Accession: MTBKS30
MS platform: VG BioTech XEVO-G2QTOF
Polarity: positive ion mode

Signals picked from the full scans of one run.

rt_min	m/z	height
9.18	169.976	1.4e2
9.18	147.927	1.1e2
9.18	142.120	2.3e2
9.18	141.988	2.2e2
9.19	156.991	2.1e2
9.19	160.095	1.6e2
9.19	151.035	1.1e2
9.19	279.234	2.3e2
9.19	112.516	2.1e2
9.20	163.038	2.5e2
9.20	110.020	1.8e2
9.20	255.229	1.4e2
9.20	91.501	1.3e2
9.21	114.017	1.1e2
9.21	115.963	1.3e2
9.22	131.533	2.2e2
9.22	355.101	1.6e2
9.22	182.963	1.7e2
9.23	163.041	2.3e2
9.23	449.109	1.6e2
9.23	297.244	1.8e2
9.23	160.095	1.8e2
9.26	478.297	2.4e2
9.26	281.247	1.9e2
9.26	195.993	1.8e2
9.27	112.521	3.8e2
9.27	223.989	1.4e2
9.27	101.070	1.4e2
9.27	188.956	1.2e2
9.27	224.167	1.5e2
9.27	148.057	1.4e2
9.28	171.148	1.7e2
9.28	91.503	2.4e2
9.28	149.928	2.0e2
9.28	186.958	1.5e2
9.29	148.063	1.7e2
9.29	94.045	1.2e2
9.30	163.037	3.5e2
9.30	158.959	2.0e2
9.30	190.959	1.2e2
9.30	90.509	2.2e2
9.30	140.993	1.3e2
9.30	478.290	2.0e2
9.31	182.962	2.0e2
9.32	281.248	1.9e2
9.32	130.049	2.5e2
9.32	186.986	2.1e2
9.32	190.962	1.8e2
9.33	91.500	2.2e2
9.33	163.041	1.8e2
9.33	148.061	1.7e2
9.33	223.991	2.1e2
9.33	284.907	1.4e2
9.33	224.165	1.2e2
9.34	449.102	2.4e2
9.34	149.933	1.5e2
9.34	139.983	3.4e2
9.34	140.997	2.0e2
9.34	195.993	1.2e2
9.35	279.232	2.7e2
9.35	281.252	1.5e2
9.35	142.123	2.4e2
9.35	186.979	2.3e2
9.35	188.956	1.8e2
9.36	156.988	1.5e2
9.36	130.051	1.7e2
9.37	128.108	1.1e2
9.37	110.020	1.8e2
9.37	160.096	1.6e2
9.37	279.227	1.2e2
9.38	241.215	1.1e2
9.38	190.956	1.9e2
9.38	213.187	1.8e2
9.38	151.035	1.8e2
9.38	178.990	1.5e2
9.39	297.240	1.4e2
9.40	158.961	2.1e2
9.40	148.060	1.7e2
9.40	140.992	1.6e2
9.40	176.091	1.6e2
9.40	147.928	1.3e2
9.41	112.518	2.4e2
9.41	281.247	2.3e2
9.41	141.980	1.5e2
9.41	110.016	1.3e2
9.41	160.982	1.2e2
9.41	227.201	1.3e2
9.44	141.985	2.2e2
9.44	102.032	1.7e2
9.44	147.930	1.5e2
9.44	114.017	1.1e2
9.45	279.232	2.3e2
9.45	140.995	2.2e2
9.46	190.959	1.9e2
9.46	127.040	1.6e2
9.46	284.909	1.2e2
9.47	91.501	2.8e2
9.47	281.244	1.2e2
9.47	190.954	1.2e2
9.48	355.102	1.9e2
9.48	399.342	1.8e2
9.48	381.075	1.6e2
9.48	149.931	1.6e2
9.49	255.231	2.4e2
9.49	112.522	1.7e2
9.49	151.038	1.2e2
9.49	186.980	3.3e2
9.49	279.237	1.8e2
9.49	188.958	1.5e2
9.49	110.019	2.2e2
9.50	163.038	3.3e2
9.50	141.984	2.9e2
9.51	109.523	1.1e2
9.52	255.232	3.1e2
9.52	182.962	1.3e2
9.52	140.995	2.0e2
9.52	148.058	1.6e2
9.53	143.957	1.6e2
9.53	158.957	1.4e2
9.53	279.231	2.2e2
9.53	147.929	1.7e2
9.53	140.992	1.5e2
9.54	127.041	1.1e2
9.54	91.502	2.0e2
9.55	223.985	2.1e2
9.55	176.090	2.0e2
9.55	142.119	1.6e2
9.55	149.930	1.4e2
9.56	112.519	3.0e2
9.56	160.023	1.1e2
9.56	131.534	1.8e2
9.57	94.045	1.4e2
9.57	99.511	1.2e2
9.57	142.123	2.7e2
9.57	160.982	1.3e2
9.58	151.036	1.5e2
9.58	112.514	1.3e2
9.58	110.020	2.6e2
9.58	156.988	2.6e2
9.58	149.926	1.4e2
9.59	163.039	3.2e2
9.59	381.079	1.7e2
9.59	188.961	1.6e2
9.61	182.959	1.7e2
9.61	281.240	1.2e2
9.61	169.977	1.3e2
9.62	140.995	1.9e2
9.62	449.106	1.4e2
9.62	92.502	1.3e2
9.63	279.233	3.0e2
9.63	354.409	1.9e2
9.64	281.249	2.1e2
9.64	224.167	1.6e2
9.65	128.108	1.3e2
9.65	141.981	1.9e2
9.65	148.060	1.8e2
9.65	99.511	1.1e2
9.65	113.019	1.8e2
9.65	449.102	1.5e2
9.66	90.510	2.6e2
9.66	158.961	2.1e2
9.66	160.097	1.9e2
9.66	188.958	1.3e2
9.67	112.519	2.8e2
9.67	449.112	1.9e2
9.67	190.958	1.3e2
9.67	381.079	1.2e2
9.68	182.960	2.2e2
9.69	227.203	1.2e2
9.69	151.035	1.9e2
9.69	141.985	1.8e2
9.69	188.956	1.5e2
9.69	142.122	2.8e2
9.69	223.988	2.6e2
9.69	158.989	1.4e2
9.70	283.265	1.4e2
9.70	224.167	1.3e2
9.70	85.076	1.2e2
9.70	195.995	1.2e2
9.70	449.106	2.4e2
9.70	90.500	1.8e2
9.70	140.998	1.7e2
9.71	130.049	2.4e2
9.71	131.532	2.4e2
9.71	284.911	1.3e2
9.71	255.233	3.4e2
9.71	110.022	1.4e2
9.72	154.965	1.1e2
9.73	425.374	3.8e2
9.73	140.995	2.3e2
9.73	141.980	1.7e2
9.73	426.371	1.2e2
9.73	297.243	1.1e2
9.73	149.930	1.8e2
9.73	224.161	1.7e2
9.73	251.144	1.1e2
9.74	381.072	1.3e2
9.74	132.531	1.2e2
9.74	281.245	2.1e2
9.74	148.059	1.7e2
